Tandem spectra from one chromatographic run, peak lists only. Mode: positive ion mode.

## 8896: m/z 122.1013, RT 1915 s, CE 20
mz,intensity
122.0968,999

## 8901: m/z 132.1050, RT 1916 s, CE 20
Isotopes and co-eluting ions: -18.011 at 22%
mz,intensity
86.0966,999

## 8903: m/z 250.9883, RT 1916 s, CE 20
mz,intensity
223.9767,999
241.9864,825
196.9668,649
250.9862,464

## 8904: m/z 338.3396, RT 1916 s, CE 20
mz,intensity
338.3415,999

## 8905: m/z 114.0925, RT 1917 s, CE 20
mz,intensity
70.0653,999

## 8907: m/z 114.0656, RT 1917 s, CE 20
mz,intensity
114.0668,999
70.0646,696

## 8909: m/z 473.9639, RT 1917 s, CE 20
mz,intensity
464.9562,999

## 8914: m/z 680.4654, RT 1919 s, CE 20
mz,intensity
663.4543,999
664.4598,538
607.3945,180
608.3945,120
665.4602,90

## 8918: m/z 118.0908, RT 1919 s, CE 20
mz,intensity
72.0806,999

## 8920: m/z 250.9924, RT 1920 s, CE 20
mz,intensity
223.9770,999
241.9870,786
250.9894,602
196.9662,538

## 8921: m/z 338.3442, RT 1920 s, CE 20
mz,intensity
338.3404,999

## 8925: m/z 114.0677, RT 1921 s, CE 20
mz,intensity
70.0650,999
114.0666,747

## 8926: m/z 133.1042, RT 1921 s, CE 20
mz,intensity
86.0967,999

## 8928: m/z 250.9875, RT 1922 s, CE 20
mz,intensity
223.9764,999
241.9862,705
196.9667,479
250.9871,437

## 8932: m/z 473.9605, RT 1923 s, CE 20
mz,intensity
473.9572,999

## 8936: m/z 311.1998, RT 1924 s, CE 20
mz,intensity
91.0539,999
311.2009,471
297.2795,292
149.0247,270

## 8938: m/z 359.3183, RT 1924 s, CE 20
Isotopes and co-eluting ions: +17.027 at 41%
mz,intensity
163.0766,999

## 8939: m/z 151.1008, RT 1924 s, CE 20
mz,intensity
150.0930,999

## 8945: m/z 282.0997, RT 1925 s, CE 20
mz,intensity
282.0993,999

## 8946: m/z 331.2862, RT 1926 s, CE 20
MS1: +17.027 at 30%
mz,intensity
91.0540,999

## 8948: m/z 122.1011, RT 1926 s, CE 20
mz,intensity
122.0967,999

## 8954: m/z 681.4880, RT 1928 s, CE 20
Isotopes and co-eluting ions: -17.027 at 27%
mz,intensity
663.4540,999
664.4612,542
607.3957,187
665.4601,140

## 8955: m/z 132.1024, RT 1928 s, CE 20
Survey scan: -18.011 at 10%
mz,intensity
86.0964,999

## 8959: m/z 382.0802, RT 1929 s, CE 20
mz,intensity
86.0967,999

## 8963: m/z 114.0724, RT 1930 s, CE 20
mz,intensity
70.0654,999

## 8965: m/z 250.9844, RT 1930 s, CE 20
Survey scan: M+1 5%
mz,intensity
241.9876,999
223.9769,921
196.9663,849
250.9874,584

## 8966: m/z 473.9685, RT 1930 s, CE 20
mz,intensity
473.9572,999

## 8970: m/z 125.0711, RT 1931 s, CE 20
mz,intensity
125.0713,999

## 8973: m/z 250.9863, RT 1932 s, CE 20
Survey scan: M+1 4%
mz,intensity
241.9869,999
223.9767,769
196.9663,684
250.9870,354

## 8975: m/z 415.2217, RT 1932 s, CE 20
mz,intensity
119.0863,999

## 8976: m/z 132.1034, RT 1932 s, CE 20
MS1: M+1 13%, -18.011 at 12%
mz,intensity
86.0964,999

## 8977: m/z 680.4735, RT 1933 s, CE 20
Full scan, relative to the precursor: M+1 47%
mz,intensity
663.4575,999
664.4564,451
607.3934,181
665.4665,170

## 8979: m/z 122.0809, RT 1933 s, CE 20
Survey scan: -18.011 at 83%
mz,intensity
122.0973,999

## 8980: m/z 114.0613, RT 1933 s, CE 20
mz,intensity
70.0651,999

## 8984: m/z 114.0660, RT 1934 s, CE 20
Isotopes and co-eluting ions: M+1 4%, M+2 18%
mz,intensity
70.0646,999
114.0662,804

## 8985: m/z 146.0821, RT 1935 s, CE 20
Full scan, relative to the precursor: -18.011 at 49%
mz,intensity
98.0962,999

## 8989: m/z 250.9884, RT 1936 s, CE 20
mz,intensity
223.9766,999
241.9873,882
196.9655,587
250.9875,432

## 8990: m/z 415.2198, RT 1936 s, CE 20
mz,intensity
119.0863,999

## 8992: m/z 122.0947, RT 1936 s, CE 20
mz,intensity
122.0966,999

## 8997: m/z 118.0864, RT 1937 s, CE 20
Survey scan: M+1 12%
mz,intensity
72.0809,999

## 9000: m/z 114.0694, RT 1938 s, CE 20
mz,intensity
70.0654,999
114.0676,713

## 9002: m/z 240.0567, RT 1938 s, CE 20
mz,intensity
160.0991,999

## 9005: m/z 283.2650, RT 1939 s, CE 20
mz,intensity
282.1013,999

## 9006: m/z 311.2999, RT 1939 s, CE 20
mz,intensity
91.0545,999

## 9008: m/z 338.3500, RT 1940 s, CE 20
mz,intensity
90.0545,999

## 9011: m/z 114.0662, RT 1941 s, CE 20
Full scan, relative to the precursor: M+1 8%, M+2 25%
mz,intensity
70.0653,999
114.0654,805

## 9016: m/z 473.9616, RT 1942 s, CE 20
mz,intensity
473.9571,999
464.9564,534

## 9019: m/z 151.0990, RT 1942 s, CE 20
mz,intensity
150.0922,999

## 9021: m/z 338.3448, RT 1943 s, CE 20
mz,intensity
90.0556,999
338.3403,598

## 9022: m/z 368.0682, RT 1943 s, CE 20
mz,intensity
118.0864,999

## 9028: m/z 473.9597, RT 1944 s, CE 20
mz,intensity
473.9603,999
464.9626,616

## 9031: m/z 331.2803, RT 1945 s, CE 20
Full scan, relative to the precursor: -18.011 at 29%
mz,intensity
91.0545,999
149.0260,305

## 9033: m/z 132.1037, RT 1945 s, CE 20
mz,intensity
86.0970,999

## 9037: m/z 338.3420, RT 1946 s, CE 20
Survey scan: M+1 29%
mz,intensity
90.0556,999
338.3423,599

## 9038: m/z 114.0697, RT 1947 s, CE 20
mz,intensity
70.0653,999
114.0668,678

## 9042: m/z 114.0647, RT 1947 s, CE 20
mz,intensity
114.0670,999
70.0653,956

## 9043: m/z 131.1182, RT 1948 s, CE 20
mz,intensity
86.0961,999

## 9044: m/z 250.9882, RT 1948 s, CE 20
mz,intensity
223.9767,999
241.9871,797
196.9664,407
250.9881,378

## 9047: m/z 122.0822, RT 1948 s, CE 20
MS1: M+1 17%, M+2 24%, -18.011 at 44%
mz,intensity
122.0971,999

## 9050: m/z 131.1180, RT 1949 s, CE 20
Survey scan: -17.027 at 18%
mz,intensity
86.0969,999
131.1189,216

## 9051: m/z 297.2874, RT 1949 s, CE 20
mz,intensity
95.0854,999

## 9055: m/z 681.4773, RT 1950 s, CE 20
mz,intensity
663.4558,999
664.4604,523
607.3916,210
665.4587,140

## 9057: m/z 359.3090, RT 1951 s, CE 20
mz,intensity
163.0757,999

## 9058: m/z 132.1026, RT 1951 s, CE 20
mz,intensity
86.0969,999

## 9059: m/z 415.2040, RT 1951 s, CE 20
mz,intensity
119.0858,999
135.0811,221

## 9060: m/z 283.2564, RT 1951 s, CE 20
mz,intensity
73.0288,999

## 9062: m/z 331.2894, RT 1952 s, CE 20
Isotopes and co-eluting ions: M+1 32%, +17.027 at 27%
mz,intensity
91.0547,999
149.0227,495

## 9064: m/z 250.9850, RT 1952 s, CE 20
mz,intensity
223.9770,999
241.9886,930
250.9876,430
196.9657,387

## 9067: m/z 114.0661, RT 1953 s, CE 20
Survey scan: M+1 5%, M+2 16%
mz,intensity
70.0648,999
114.0667,706

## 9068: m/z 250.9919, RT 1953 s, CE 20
mz,intensity
223.9770,999
241.9874,704
196.9662,413
250.9884,346

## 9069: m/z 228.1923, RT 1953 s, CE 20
mz,intensity
95.0855,999
109.1014,601
69.0702,378
67.0551,369

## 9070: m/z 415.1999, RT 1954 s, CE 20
mz,intensity
119.0863,999

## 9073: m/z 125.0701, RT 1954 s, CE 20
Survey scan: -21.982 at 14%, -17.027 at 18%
mz,intensity
125.0715,999

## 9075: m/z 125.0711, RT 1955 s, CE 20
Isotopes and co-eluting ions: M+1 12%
mz,intensity
125.0718,999

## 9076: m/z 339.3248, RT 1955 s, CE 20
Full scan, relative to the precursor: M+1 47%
mz,intensity
90.0558,999

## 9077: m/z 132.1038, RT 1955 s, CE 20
mz,intensity
86.0966,999

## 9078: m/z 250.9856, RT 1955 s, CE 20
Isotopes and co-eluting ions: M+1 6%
mz,intensity
223.9758,999
241.9872,886
250.9863,593
196.9673,498

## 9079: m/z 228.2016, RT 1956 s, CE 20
mz,intensity
95.0860,999
109.1013,680
81.0701,517

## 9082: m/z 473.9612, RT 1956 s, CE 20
mz,intensity
473.9580,999
464.9525,668

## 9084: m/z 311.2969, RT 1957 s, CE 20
mz,intensity
91.0541,999
149.0241,377
297.2798,334
279.2316,295

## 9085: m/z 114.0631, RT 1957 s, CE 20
mz,intensity
114.0666,999
70.0650,833

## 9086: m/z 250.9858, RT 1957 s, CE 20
mz,intensity
223.9758,999
241.9870,787
250.9862,452
196.9657,439

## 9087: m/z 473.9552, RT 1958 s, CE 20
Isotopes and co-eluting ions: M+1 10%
mz,intensity
473.9604,999
464.9592,795

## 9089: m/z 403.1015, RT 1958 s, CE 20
mz,intensity
385.0864,999

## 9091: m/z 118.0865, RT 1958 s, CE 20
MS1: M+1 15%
mz,intensity
72.0810,999
70.0656,148

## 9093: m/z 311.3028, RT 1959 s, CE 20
mz,intensity
91.0543,999
149.0246,362

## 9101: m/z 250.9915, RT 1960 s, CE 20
mz,intensity
223.9761,999
241.9865,680
196.9650,560
250.9877,235

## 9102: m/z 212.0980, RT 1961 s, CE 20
mz,intensity
212.0968,999

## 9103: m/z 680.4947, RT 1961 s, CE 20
mz,intensity
663.4554,999
664.4601,541
607.3992,212
665.4561,133
608.3945,106

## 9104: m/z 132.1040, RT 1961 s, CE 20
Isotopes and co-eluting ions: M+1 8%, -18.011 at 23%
mz,intensity
86.0968,999
89.0707,198

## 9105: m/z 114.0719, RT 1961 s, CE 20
mz,intensity
70.0659,999

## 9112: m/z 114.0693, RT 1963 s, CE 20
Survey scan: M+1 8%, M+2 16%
mz,intensity
114.0665,999
70.0651,989

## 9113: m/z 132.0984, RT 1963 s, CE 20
mz,intensity
86.0966,999

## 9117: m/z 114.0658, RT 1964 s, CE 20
mz,intensity
114.0667,999
70.0653,876

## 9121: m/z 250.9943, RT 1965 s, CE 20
mz,intensity
223.9766,999
241.9870,839
196.9662,621

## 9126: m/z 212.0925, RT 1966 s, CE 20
mz,intensity
212.0954,999

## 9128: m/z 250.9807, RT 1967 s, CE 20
mz,intensity
241.9859,999
223.9758,913
196.9662,551

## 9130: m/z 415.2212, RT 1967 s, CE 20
mz,intensity
119.0858,999

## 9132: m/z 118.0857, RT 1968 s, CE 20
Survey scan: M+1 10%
mz,intensity
72.0809,999
70.0660,130

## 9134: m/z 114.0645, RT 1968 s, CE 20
mz,intensity
70.0649,999
114.0669,439

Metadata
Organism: Homo sapiens
MS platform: Bruker Impact II QqTOF
Preparation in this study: Serum extracted with methanol and methyl tert-butyl ether, polar phase reconstituted in acetonitrile/water; HILIC (SeQuant ZIC-pHILIC) LC-MS/MS on Bruker Impact II QqTOF, data-dependent acquisition, positive mode.
Run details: method: HILIC; SeQuant ZIC-pHILIC Column; Bruker Impact II QqTOF; clinical group: compensated NAFLD-related cirrhosis; material: serum; chromatography: HILIC; SeQuant ZIC-pHILIC Column
Project: Cirrhosis-related metabolomics study
